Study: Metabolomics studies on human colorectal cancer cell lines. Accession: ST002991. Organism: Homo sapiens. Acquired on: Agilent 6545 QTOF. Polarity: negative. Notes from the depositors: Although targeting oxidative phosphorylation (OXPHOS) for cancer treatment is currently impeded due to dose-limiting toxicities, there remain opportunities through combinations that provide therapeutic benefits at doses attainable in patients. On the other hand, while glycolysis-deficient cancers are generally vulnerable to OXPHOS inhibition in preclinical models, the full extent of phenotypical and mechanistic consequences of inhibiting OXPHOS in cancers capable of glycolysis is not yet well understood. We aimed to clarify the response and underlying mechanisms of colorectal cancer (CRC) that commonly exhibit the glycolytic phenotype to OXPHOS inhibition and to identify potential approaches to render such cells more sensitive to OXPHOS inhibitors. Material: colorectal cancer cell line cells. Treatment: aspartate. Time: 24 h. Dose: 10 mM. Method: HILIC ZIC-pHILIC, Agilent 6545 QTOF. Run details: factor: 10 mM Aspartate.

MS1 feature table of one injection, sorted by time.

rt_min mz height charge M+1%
24.25 197.909 2.8e3 - -
24.25 234.941 2.5e3 - -
24.25 1116.907 2.2e3 - -
24.26 174.901 2.8e3 - -
24.26 138.939 2.2e3 - -
24.27 117.942 7.3e3 - -
24.28 326.032 2.9e3 - -
24.33 159.892 8.5e3 - -
24.33 1037.929 3.9e3 - -
24.35 197.906 2.7e3 - -
24.35 131.083 2.5e3 - -
24.35 280.983 2.2e3 - -
24.36 234.924 3.7e3 - -
24.38 352.857 3.1e3 - -
24.38 214.915 2.6e3 - -
24.41 1115.906 5.0e3 - -
24.42 114.947 4.3e3 - -
24.43 417.095 8.4e3 - -
24.44 120.053 5.0e3 - -
24.45 178.909 2.9e3 - -
24.47 156.959 3.1e3 - -
24.49 178.905 3.2e3 - -
24.52 78.978 3.0e3 - -
24.55 273.903 6.0e3 - -
24.55 287.953 2.2e3 - -
24.58 238.978 3.2e3 - -
24.60 112.937 7.7e3 - -
24.62 292.897 4.5e3 - -
24.64 198.971 6.6e3 - -
24.64 326.033 3.2e3 - -
24.65 249.994 1.0e4 - -
24.65 112.951 3.8e3 - -
24.65 416.088 3.1e3 - -
24.65 116.982 2.2e3 - -
24.68 118.928 2.4e3 - -
24.70 373.083 2.2e3 - -
24.71 273.903 4.5e3 - -
24.76 189.032 2.9e3 - -
24.76 376.858 2.3e3 - -
24.77 197.961 2.8e3 - -
